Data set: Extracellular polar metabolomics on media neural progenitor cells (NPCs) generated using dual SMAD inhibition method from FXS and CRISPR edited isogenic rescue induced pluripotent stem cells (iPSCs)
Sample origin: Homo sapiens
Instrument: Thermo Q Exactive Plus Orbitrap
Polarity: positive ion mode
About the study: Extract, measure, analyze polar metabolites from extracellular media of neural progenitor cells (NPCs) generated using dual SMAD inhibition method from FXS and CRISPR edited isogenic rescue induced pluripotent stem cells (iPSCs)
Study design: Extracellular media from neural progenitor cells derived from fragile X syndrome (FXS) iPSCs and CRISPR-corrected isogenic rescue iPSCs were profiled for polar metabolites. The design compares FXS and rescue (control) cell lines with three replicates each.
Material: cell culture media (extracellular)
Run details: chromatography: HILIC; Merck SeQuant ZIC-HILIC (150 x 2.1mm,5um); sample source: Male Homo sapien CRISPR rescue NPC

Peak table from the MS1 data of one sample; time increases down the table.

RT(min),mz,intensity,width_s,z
10.58,192.098,4.6e4,9,-
10.58,173.201,3.8e4,16,-
10.58,304.186,3.5e4,10,-
10.58,206.066,3.5e4,7,-
10.60,71.061,5.9e4,127,-
10.60,83.086,5.9e4,50,-
10.60,142.050,5.8e4,173,-
10.63,298.197,8.7e4,24,-
10.63,208.165,4.2e4,10,-
10.63,155.129,3.9e4,13,-
10.65,118.091,1.1e5,164,-
10.65,175.086,7.9e4,92,-
10.65,117.139,4.2e4,74,-
10.65,237.196,3.4e4,10,-
10.68,188.176,1.3e5,40,-
10.68,312.212,8.2e4,23,-
10.68,257.113,4.0e4,53,-
10.68,269.211,3.8e4,10,-
10.70,118.082,1.2e5,107,-
10.70,210.123,6.9e4,108,-
10.70,116.126,4.9e4,73,-
10.70,207.017,4.6e4,27,-
10.70,128.107,4.0e4,14,-
10.70,124.112,3.7e4,17,-
10.70,417.376,3.6e4,10,-
10.70,149.107,3.5e4,17,-
10.72,156.042,2.7e5,14,-
10.72,230.149,1.5e5,84,-
10.72,277.061,1.4e5,23,-
10.72,130.123,9.7e4,55,-
10.72,143.118,7.2e4,101,-
10.72,180.113,6.2e4,131,-
10.72,200.139,5.5e4,16,-
10.72,153.121,4.8e4,22,-
10.72,156.102,4.7e4,105,-
10.72,161.071,4.3e4,16,-
10.72,207.113,4.0e4,20,-
10.72,206.128,3.6e4,22,-
10.72,184.097,3.4e4,7,-
10.75,332.331,4.6e4,12,-
